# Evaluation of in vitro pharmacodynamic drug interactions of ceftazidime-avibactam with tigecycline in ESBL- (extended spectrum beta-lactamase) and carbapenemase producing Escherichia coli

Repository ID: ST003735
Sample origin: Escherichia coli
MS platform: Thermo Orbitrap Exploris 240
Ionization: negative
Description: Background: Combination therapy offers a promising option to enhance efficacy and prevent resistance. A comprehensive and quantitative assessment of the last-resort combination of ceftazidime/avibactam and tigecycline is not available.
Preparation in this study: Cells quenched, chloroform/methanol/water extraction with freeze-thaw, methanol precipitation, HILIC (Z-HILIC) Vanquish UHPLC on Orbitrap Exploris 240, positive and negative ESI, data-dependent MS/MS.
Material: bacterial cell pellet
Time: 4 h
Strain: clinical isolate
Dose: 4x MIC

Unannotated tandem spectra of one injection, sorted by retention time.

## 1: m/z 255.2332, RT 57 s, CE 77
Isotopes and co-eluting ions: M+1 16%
255.233 100

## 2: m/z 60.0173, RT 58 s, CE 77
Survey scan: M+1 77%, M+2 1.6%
60.017 100

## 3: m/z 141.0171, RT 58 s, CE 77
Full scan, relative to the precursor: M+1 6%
59.014 100
64.072 2
46.569 2
42.664 2
58.401 2
44.906 2

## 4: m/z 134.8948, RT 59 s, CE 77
134.895 100
99.926 13
79.011 2

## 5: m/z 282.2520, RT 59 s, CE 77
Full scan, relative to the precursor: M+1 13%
282.252 100
52.887 8
53.188 8
279.359 8

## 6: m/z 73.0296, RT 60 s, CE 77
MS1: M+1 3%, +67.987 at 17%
73.030 100

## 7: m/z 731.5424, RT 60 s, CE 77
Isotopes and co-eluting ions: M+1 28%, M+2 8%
295.264 100
296.268 88
253.218 58
78.959 52
267.233 48
255.233 41
256.236 30
268.236 12
140.012 11
281.249 10
152.996 9
282.252 7
196.039 6
269.244 5

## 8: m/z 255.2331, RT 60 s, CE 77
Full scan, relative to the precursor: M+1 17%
255.233 100
255.207 3

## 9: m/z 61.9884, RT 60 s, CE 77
61.988 100
45.994 8

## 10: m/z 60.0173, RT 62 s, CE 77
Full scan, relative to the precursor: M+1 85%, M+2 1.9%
60.017 100

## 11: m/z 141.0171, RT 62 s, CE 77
59.014 100
91.181 3
47.205 2
108.929 2
104.588 2

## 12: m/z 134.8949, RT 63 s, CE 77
134.895 100
99.926 15

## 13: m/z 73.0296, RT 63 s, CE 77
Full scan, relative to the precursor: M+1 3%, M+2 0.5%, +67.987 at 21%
73.030 100
46.032 1

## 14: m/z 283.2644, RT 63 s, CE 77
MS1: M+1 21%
283.264 100
223.915 2

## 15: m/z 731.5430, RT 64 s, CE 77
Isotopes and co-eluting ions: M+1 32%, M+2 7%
295.265 100
296.268 96
78.959 52
253.218 49
267.233 43
255.233 40
256.237 27
268.237 13
281.249 11
282.252 11
140.012 11
152.996 6
269.244 5
196.038 4

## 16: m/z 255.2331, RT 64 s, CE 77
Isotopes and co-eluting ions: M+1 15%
255.233 100
255.303 1

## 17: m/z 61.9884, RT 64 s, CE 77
61.988 100
45.994 8

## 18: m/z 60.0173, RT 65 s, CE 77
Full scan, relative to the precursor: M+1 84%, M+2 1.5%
60.017 100
59.985 1

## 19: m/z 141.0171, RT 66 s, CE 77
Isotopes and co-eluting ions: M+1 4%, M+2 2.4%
59.014 100
63.150 3
50.482 2
92.336 2

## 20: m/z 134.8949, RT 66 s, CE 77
134.895 100
99.926 13
51.925 1
111.087 1

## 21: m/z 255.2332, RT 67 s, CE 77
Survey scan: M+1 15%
255.233 100
255.162 1

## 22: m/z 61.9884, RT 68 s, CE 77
61.989 100
45.994 8

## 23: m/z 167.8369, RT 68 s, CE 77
132.868 100
167.838 14
43.417 6
56.645 5
45.348 5
97.960 4
60.787 4

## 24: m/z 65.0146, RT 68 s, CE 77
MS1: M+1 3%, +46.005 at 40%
65.015 100
64.868 2
64.007 2

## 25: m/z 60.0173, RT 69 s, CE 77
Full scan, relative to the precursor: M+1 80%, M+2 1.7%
60.017 100
59.986 1

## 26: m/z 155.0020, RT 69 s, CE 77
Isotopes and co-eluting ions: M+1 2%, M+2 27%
122.242 100

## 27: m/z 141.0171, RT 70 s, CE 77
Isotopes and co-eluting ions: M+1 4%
59.014 100
130.045 3

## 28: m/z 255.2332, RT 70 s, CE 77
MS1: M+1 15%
255.233 100

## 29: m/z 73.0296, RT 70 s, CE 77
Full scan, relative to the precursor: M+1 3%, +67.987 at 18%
73.030 100
40.943 1

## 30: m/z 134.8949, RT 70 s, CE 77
134.895 100
99.926 13
79.946 1

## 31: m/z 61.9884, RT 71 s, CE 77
61.988 100
45.994 8

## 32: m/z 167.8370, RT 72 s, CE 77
132.868 100
167.838 11
61.613 6
159.266 5
45.392 5
59.084 4
74.657 4

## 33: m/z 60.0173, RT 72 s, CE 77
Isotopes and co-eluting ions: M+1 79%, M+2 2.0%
60.017 100
59.986 1

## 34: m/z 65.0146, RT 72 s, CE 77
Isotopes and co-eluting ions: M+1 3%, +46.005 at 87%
65.015 100
55.204 2

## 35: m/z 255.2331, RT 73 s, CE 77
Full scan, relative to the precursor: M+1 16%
255.233 100
157.123 1

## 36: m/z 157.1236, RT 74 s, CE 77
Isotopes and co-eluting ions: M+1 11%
157.124 100
59.014 1

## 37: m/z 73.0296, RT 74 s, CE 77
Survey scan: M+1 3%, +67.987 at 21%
73.030 100
45.781 1

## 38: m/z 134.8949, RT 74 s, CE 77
134.895 100
99.926 13

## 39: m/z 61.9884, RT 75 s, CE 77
61.989 100
45.994 8

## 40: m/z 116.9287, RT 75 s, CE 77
116.929 100
99.926 35
90.010 2
73.029 1

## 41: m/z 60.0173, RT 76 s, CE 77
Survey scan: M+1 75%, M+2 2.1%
60.017 100
59.985 1

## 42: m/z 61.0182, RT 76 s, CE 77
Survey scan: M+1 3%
61.018 100
43.007 1

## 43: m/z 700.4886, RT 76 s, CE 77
253.218 100
267.233 74
281.249 44
78.959 31
255.233 19
152.996 10
140.012 5
282.253 4
254.221 3
196.039 3
253.252 2
267.196 2
253.193 2

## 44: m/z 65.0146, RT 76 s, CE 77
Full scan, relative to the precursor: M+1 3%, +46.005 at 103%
65.015 100
55.935 1

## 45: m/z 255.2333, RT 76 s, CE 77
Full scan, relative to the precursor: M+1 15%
255.233 100
157.123 2

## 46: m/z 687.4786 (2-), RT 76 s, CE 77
253.217 100
255.233 85
281.249 51
254.221 25
152.996 20
256.237 10
282.251 10
267.234 7
391.226 6
227.203 3
253.183 3
225.187 3
241.217 2

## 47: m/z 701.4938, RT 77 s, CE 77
267.233 100
255.233 90
281.249 83
253.218 57
78.959 49
254.221 28
152.996 24
268.237 23
282.252 18
256.237 10
140.012 8
196.040 4
283.261 3
391.226 3

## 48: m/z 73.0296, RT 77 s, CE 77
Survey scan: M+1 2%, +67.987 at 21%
73.030 100
72.993 3

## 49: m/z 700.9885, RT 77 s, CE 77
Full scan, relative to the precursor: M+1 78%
253.218 100
267.233 74
281.249 70
255.233 40
78.959 39
152.996 20
282.252 12
254.222 10
268.237 6
256.237 5
140.012 5
253.252 3
253.183 2
96.970 2

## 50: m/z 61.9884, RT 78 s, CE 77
61.989 100
45.994 7

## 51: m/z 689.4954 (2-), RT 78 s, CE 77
253.217 100
254.221 71
255.233 38
256.236 28
281.248 6
267.233 5
196.038 4
282.252 4
268.237 4
689.495 4
227.202 3
453.281 2
228.205 2
241.217 2

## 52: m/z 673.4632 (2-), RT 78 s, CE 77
253.217 100
255.233 85
152.996 25
281.247 21
227.202 16
254.220 12
267.233 8
391.225 5
879.500 4
1132.998 4
177.762 4
413.321 4
237.318 4
408.146 3

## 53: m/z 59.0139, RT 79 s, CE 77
59.014 100

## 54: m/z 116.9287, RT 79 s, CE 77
116.929 100
99.926 35
90.010 3

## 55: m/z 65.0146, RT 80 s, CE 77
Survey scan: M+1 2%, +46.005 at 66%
65.015 100
64.007 4

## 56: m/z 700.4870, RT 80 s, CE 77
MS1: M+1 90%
253.218 100
267.233 69
281.249 60
78.959 34
255.233 26
152.996 14
282.253 5
140.012 5
254.221 4
196.038 3
267.197 3
253.183 2
253.252 2
281.289 2

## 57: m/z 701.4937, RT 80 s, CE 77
281.249 100
255.233 93
267.233 82
253.218 57
78.959 53
152.996 29
254.221 27
282.252 23
268.237 19
256.237 10
140.012 6
281.289 4
417.242 3
283.263 3

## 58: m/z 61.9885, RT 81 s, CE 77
61.988 100
45.994 6

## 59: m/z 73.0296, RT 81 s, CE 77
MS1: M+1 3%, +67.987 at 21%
73.030 100
67.218 1

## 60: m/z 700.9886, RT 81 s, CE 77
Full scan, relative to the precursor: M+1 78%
253.218 100
281.249 84
267.233 67
255.233 43
78.959 43
152.996 21
282.252 14
254.221 11
256.237 5
268.236 5
140.012 5
196.040 4
281.289 3
267.197 3
